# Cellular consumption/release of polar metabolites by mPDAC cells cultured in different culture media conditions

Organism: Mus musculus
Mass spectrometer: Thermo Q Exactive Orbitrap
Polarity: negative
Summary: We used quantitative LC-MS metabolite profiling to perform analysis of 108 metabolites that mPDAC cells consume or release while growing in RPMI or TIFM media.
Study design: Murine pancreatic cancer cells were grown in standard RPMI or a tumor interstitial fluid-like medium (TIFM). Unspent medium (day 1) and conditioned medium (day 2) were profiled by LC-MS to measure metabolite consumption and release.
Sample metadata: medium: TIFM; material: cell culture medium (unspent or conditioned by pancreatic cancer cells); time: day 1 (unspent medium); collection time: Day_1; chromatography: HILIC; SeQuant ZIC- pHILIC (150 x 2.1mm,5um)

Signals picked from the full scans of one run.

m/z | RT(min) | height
94.981 | 0.19 | 3.9e6
96.971 | 0.21 | 6.1e5
100.986 | 0.27 | 4.3e5
100.986 | 0.32 | 4.5e5
96.971 | 0.40 | 5.9e5
94.981 | 0.46 | 3.9e6
104.000 | 0.48 | 7.3e5
104.000 | 0.68 | 8.0e5
96.971 | 0.78 | 5.8e5
100.986 | 0.78 | 4.6e5
116.929 | 0.80 | 8.8e5
94.981 | 0.86 | 3.9e6
104.000 | 0.90 | 8.1e5
94.981 | 1.07 | 4.1e6
104.000 | 1.07 | 8.5e5
100.986 | 1.07 | 4.8e5
143.917 | 1.13 | 2.4e5
104.000 | 1.37 | 9.0e5
100.986 | 1.37 | 4.6e5
94.981 | 1.47 | 3.9e6
96.971 | 1.49 | 5.5e5
94.981 | 1.59 | 3.8e6
116.930 | 1.71 | 8.3e5
84.010 | 1.71 | 7.1e5
94.981 | 1.77 | 4.4e6
535.287 | 1.83 | 4.4e5
776.636 | 1.83 | 3.4e5
783.687 | 1.83 | 3.2e5
884.699 | 1.85 | 1.5e6
473.286 | 1.85 | 1.3e6
886.714 | 1.85 | 1.1e6
777.640 | 1.85 | 1.0e6
798.642 | 1.85 | 6.7e5
779.656 | 1.85 | 5.6e5
489.281 | 1.85 | 4.6e5
697.300 | 1.87 | 9.0e5
882.683 | 1.87 | 8.2e5
858.692 | 1.87 | 5.1e5
888.730 | 1.87 | 4.9e5
876.674 | 1.87 | 4.7e5
655.428 | 1.87 | 3.8e5
401.294 | 1.89 | 1.4e6
753.650 | 1.89 | 5.6e5
781.671 | 1.89 | 3.7e5
353.219 | 1.89 | 2.7e5
723.604 | 1.91 | 6.3e5
856.677 | 1.91 | 3.0e5
860.708 | 1.91 | 3.0e5
231.168 | 1.91 | 3.0e5
357.304 | 1.93 | 4.4e6
695.573 | 1.93 | 1.4e6
339.203 | 1.93 | 1.3e6
713.583 | 1.93 | 5.9e5
683.501 | 1.93 | 5.5e5
255.246 | 1.93 | 5.5e5
668.543 | 1.93 | 4.2e5
273.129 | 1.93 | 3.8e5
255.253 | 1.93 | 3.7e5
669.483 | 1.93 | 3.0e5
637.927 | 1.93 | 2.6e5
283.267 | 1.95 | 5.3e7
329.273 | 1.95 | 7.2e6
387.188 | 1.95 | 7.5e5
375.315 | 1.95 | 6.2e5
685.552 | 1.95 | 5.3e5
311.298 | 1.95 | 4.7e5
687.586 | 1.95 | 3.0e5
666.543 | 1.95 | 2.7e5
159.483 | 1.95 | 2.7e5
373.281 | 1.95 | 2.7e5
325.187 | 1.97 | 1.6e7
374.248 | 1.97 | 2.3e6
373.263 | 1.97 | 2.1e6
293.182 | 1.97 | 1.1e6
436.249 | 1.97 | 7.0e5
694.576 | 1.97 | 4.0e5
402.298 | 1.97 | 3.6e5
373.172 | 1.97 | 3.2e5
255.235 | 1.99 | 1.2e8
265.150 | 1.99 | 5.9e6
311.171 | 1.99 | 5.6e6
297.155 | 1.99 | 2.9e6
393.281 | 1.99 | 1.7e6
347.283 | 1.99 | 1.5e6
297.296 | 1.99 | 7.6e5
295.280 | 1.99 | 6.5e5
281.251 | 1.99 | 5.7e5
269.251 | 1.99 | 4.8e5
400.310 | 1.99 | 4.1e5
655.468 | 1.99 | 3.6e5
420.300 | 1.99 | 3.5e5
684.504 | 1.99 | 3.4e5
241.219 | 1.99 | 3.1e5
299.312 | 1.99 | 3.1e5
159.480 | 1.99 | 2.7e5
667.539 | 2.01 | 1.0e6
365.250 | 2.01 | 9.5e5
269.124 | 2.01 | 8.4e5
372.278 | 2.01 | 6.8e5
356.284 | 2.01 | 5.4e5
283.140 | 2.01 | 5.0e5
384.315 | 2.01 | 4.5e5
700.445 | 2.01 | 4.3e5
205.161 | 2.01 | 3.9e5
659.553 | 2.01 | 2.7e5
367.246 | 2.03 | 4.3e5
429.199 | 2.03 | 3.3e5
227.204 | 2.05 | 2.1e6
348.287 | 2.05 | 3.1e5
159.476 | 2.05 | 2.6e5
255.108 | 2.06 | 2.7e5
96.971 | 2.14 | 7.7e5
248.082 | 2.16 | 6.3e5
498.293 | 2.20 | 2.5e5
157.125 | 2.22 | 5.5e5
143.109 | 2.32 | 2.4e5
96.971 | 2.36 | 5.9e5
391.289 | 2.42 | 1.2e6
187.009 | 2.44 | 1.8e6
96.971 | 2.44 | 6.1e5
297.137 | 2.48 | 2.6e5
237.126 | 2.50 | 7.6e5
188.953 | 2.52 | 3.8e5
89.025 | 2.52 | 3.5e5
207.014 | 2.52 | 2.8e5
182.047 | 2.52 | 2.8e5
129.057 | 2.56 | 1.3e6
84.010 | 2.56 | 1.1e6
89.025 | 2.58 | 1.6e6
84.010 | 2.62 | 1.2e6
116.929 | 2.62 | 1.1e6
100.986 | 2.66 | 4.8e5
407.035 | 2.66 | 2.5e5
94.981 | 2.68 | 4.1e6
172.959 | 2.70 | 1.1e6
96.971 | 2.70 | 5.2e5
149.002 | 2.74 | 4.3e5
172.993 | 2.76 | 4.0e5
195.908 | 2.78 | 3.6e5
104.000 | 2.80 | 1.2e6
96.971 | 2.90 | 5.3e5
115.041 | 2.94 | 4.6e5
116.929 | 2.96 | 9.2e5
94.981 | 3.00 | 4.1e6
75.009 | 3.04 | 1.2e6
75.009 | 3.08 | 3.9e6
84.010 | 3.08 | 9.9e5
75.009 | 3.12 | 9.3e6
100.986 | 3.16 | 4.8e5
75.009 | 3.20 | 1.8e7
104.000 | 3.30 | 1.5e6
100.987 | 3.30 | 4.0e5
75.009 | 3.34 | 1.9e7
75.009 | 3.47 | 1.5e7
89.025 | 3.47 | 5.1e5
115.041 | 3.51 | 3.6e6
89.025 | 3.51 | 2.9e6
237.126 | 3.51 | 8.1e5
233.069 | 3.51 | 2.9e5
121.042 | 3.52 | 5.0e6
127.062 | 3.52 | 1.0e6
135.972 | 3.52 | 4.5e5
139.065 | 3.52 | 4.0e5
241.085 | 3.54 | 5.7e5
125.037 | 3.54 | 2.8e5
178.052 | 3.56 | 2.6e5
121.031 | 3.58 | 8.8e5
96.971 | 3.62 | 4.5e5
123.903 | 3.64 | 4.8e5
105.937 | 3.64 | 3.0e5
96.971 | 3.74 | 4.6e5
124.992 | 3.78 | 3.3e5
84.010 | 3.85 | 8.4e5
75.009 | 3.89 | 5.7e6
94.981 | 3.91 | 4.2e6
116.930 | 3.91 | 7.1e5
183.068 | 3.95 | 1.7e6
100.987 | 3.95 | 4.5e5
104.000 | 3.97 | 1.3e6
84.010 | 3.99 | 8.7e5
94.981 | 4.03 | 4.3e6
104.000 | 4.03 | 1.3e6
96.971 | 4.03 | 4.7e5
137.037 | 4.17 | 9.6e5
84.010 | 4.25 | 8.9e5
96.971 | 4.27 | 4.6e5
100.986 | 4.31 | 4.5e5
111.021 | 4.35 | 1.4e7
116.930 | 4.37 | 7.6e5
89.025 | 4.39 | 1.2e6
100.986 | 4.43 | 4.2e5
161.047 | 4.45 | 5.3e6
89.025 | 4.47 | 1.5e6
94.981 | 4.49 | 4.2e6
100.986 | 4.51 | 4.9e5
204.068 | 4.51 | 3.7e5
75.009 | 4.61 | 5.8e5
100.986 | 4.63 | 4.5e5
242.015 | 4.63 | 2.8e5
104.000 | 4.66 | 1.5e6
